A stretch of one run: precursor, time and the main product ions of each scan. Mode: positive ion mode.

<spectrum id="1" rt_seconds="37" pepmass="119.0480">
<mz>91.0518 119.0481</mz>
<i>20 100</i>
</spectrum>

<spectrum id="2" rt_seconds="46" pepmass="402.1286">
<mz>115.0259 122.0710 123.0894 127.0874 155.0797 163.0911 230.1135 243.0920 400.1810 402.1250</mz>
<i>13 55 10 10 13 11 20 11 68 100</i>
</spectrum>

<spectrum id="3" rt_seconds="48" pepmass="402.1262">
<mz>122.0715 127.0843 155.0812 171.0725 230.1145 243.0879 287.1408 315.0919 400.1814 402.1269</mz>
<i>35 11 8 8 30 10 9 9 44 100</i>
</spectrum>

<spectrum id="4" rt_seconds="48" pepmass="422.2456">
<mz>86.0977 130.0499 164.1074 196.1301 230.1404 338.1722 368.1830 369.1787 386.1887 404.2040</mz>
<i>18 19 42 24 27 100 71 19 83 57</i>
</spectrum>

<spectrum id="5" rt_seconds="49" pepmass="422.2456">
<mz>164.1072 212.1282 230.1399 260.1605 338.1692 350.1686 368.1813 369.1888 386.1916 404.2043</mz>
<i>48 30 62 25 100 38 57 21 82 67</i>
</spectrum>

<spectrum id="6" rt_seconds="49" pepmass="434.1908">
<mz>124.0863 169.0984 201.0750 232.1272 237.0871 257.1113 286.0939 317.0371 352.1501 434.1913</mz>
<i>9 8 9 8 10 12 8 7 11 100</i>
</spectrum>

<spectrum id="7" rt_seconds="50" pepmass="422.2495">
<mz>164.1058 230.1343 260.1581 338.1714 339.1704 368.1816 368.2151 386.1922 404.2029 422.2436</mz>
<i>19 42 24 80 25 68 20 100 33 52</i>
</spectrum>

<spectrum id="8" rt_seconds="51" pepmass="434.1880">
<mz>127.0823 162.0777 213.1301 214.1090 232.1178 272.1440 352.1501 418.1768 432.1850 434.1863</mz>
<i>8 7 8 6 7 6 9 10 6 100</i>
</spectrum>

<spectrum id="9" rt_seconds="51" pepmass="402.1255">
<mz>122.0715 154.0452 155.0805 167.0952 230.1133 231.1117 243.0902 315.0904 400.1823 402.1245</mz>
<i>50 7 6 10 28 7 11 9 61 100</i>
</spectrum>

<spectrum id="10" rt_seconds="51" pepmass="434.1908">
<mz>126.0736 169.0977 201.0712 257.2050 272.1328 286.1054 323.1636 352.1472 392.1736 434.1865</mz>
<i>5 10 8 6 7 6 10 11 13 100</i>
</spectrum>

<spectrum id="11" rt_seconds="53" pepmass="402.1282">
<mz>122.0704 123.0759 132.0623 155.0813 229.1173 230.1128 243.0891 287.1326 400.1833 402.1277</mz>
<i>58 13 8 10 9 15 8 8 45 100</i>
</spectrum>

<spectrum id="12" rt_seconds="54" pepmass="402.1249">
<mz>115.0188 122.0713 137.0812 230.1156 281.1135 288.1527 315.0946 365.1302 400.1794 402.1255</mz>
<i>4 26 3 5 4 4 5 5 20 100</i>
</spectrum>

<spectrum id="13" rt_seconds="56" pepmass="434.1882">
<mz>116.0728 124.0854 127.0867 201.0705 237.0822 257.1027 352.1465 392.1758 418.1812 434.1854</mz>
<i>6 8 7 8 6 6 9 6 7 100</i>
</spectrum>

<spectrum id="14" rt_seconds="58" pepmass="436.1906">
<mz>131.0800 169.0973 201.0661 267.1053 282.1091 352.1549 418.1736 434.0996 434.1894 436.1956</mz>
<i>11 14 11 9 10 30 10 15 100 22</i>
</spectrum>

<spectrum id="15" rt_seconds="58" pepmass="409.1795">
<mz>164.1055 168.1021 230.1362 325.1404 355.1488 373.1610 374.1660 391.1714 392.1735 409.1819</mz>
<i>23 10 31 53 12 100 16 64 14 42</i>
</spectrum>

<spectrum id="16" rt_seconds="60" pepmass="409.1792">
<mz>164.1078 170.1162 212.1277 230.1399 325.1396 373.1584 391.1723 392.1733 407.1873 409.1799</mz>
<i>21 12 24 56 63 100 58 26 12 95</i>
</spectrum>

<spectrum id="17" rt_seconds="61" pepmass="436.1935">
<mz>116.0703 169.0963 201.0682 237.0823 239.0991 257.1098 352.1520 392.1766 434.1027 434.1913</mz>
<i>9 14 11 12 13 13 20 12 10 100</i>
</spectrum>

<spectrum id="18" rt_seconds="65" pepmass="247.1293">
<mz>84.0434 86.0952 118.0862 127.0952 130.0485 184.0961 187.0704 229.1239 230.1015 247.1294</mz>
<i>32 15 82 11 29 51 13 14 23 100</i>
</spectrum>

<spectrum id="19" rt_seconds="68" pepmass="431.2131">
<mz>120.0814 166.0865 169.0952 172.0869 201.0683 209.0946 392.1816 395.1936 413.2142 431.2147</mz>
<i>28 42 65 26 25 30 37 42 26 100</i>
</spectrum>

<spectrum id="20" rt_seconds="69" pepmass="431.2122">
<mz>110.0723 124.0862 155.0834 166.0855 169.0959 349.1966 374.1726 395.1959 416.1795 431.2159</mz>
<i>24 29 25 29 21 21 30 28 33 100</i>
</spectrum>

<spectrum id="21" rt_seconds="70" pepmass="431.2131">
<mz>110.0730 127.0867 201.0673 236.0994 254.1102 257.1976 347.1734 395.1930 413.1985 431.2128</mz>
<i>19 22 56 18 23 23 18 70 28 100</i>
</spectrum>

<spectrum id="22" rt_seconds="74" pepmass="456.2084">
<mz>143.0815 155.0795 166.0919 171.0761 189.0839 190.0908 195.0763 286.1371 373.1935 456.2080</mz>
<i>18 10 9 14 12 13 10 32 7 100</i>
</spectrum>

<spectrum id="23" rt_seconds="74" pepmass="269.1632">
<mz>110.0727 116.0698 135.0291 152.0561 166.0840 193.0957 227.1153 235.1161 252.1388 269.1614</mz>
<i>8 9 7 100 8 18 7 10 7 22</i>
</spectrum>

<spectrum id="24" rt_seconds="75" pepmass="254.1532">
<mz>122.0956 125.0719 130.0485 137.0447 167.1174 168.1203 194.1274 195.1122 196.1175 237.1362</mz>
<i>3 9 2 22 18 5 12 100 15 4</i>
</spectrum>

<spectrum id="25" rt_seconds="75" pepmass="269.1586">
<mz>110.0712 127.0859 137.0438 152.0563 153.0387 173.0956 193.1001 235.1138 252.1480 269.1626</mz>
<i>16 6 6 100 7 6 7 7 13 19</i>
</spectrum>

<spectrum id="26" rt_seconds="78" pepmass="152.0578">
<mz>110.0238 130.0664 134.9854 135.0273 146.0260 147.0274 152.0554</mz>
<i>3 4 3 33 4 4 100</i>
</spectrum>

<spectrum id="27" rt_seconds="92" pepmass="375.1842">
<mz>84.0429 86.0953 130.0505 132.0677 147.0764 201.1239 229.1164 260.1583 357.1797 375.1866</mz>
<i>7 9 20 7 100 8 6 9 6 27</i>
</spectrum>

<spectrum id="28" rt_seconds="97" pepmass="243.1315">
<mz>81.0037 84.0455 86.0950 116.0678 127.0154 127.0480 132.0652 150.0905 186.9695 227.1032</mz>
<i>6 8 13 12 7 48 100 7 9 8</i>
</spectrum>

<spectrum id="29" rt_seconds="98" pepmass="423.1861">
<mz>211.1084 212.1169 230.1438 339.1623 340.1590 387.1777 388.1768 404.2427 405.1914 421.2243</mz>
<i>100 17 22 31 18 69 25 17 56 13</i>
</spectrum>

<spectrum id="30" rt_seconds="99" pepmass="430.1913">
<mz>124.0875 218.0902 236.1017 254.1124 264.1007 269.1591 347.1699 395.1898 396.1989 413.2011</mz>
<i>17 18 32 22 29 28 28 100 39 69</i>
</spectrum>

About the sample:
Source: Homo sapiens
MS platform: maXis impact HD
Study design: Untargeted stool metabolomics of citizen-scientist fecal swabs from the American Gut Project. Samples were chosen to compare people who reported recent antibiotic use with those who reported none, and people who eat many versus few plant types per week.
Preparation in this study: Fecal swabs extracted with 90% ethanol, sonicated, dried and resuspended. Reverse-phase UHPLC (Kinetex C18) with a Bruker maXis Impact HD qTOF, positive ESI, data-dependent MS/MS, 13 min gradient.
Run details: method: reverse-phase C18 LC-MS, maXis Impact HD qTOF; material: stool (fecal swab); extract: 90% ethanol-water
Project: American Gut Phase 1 - Metabolomics
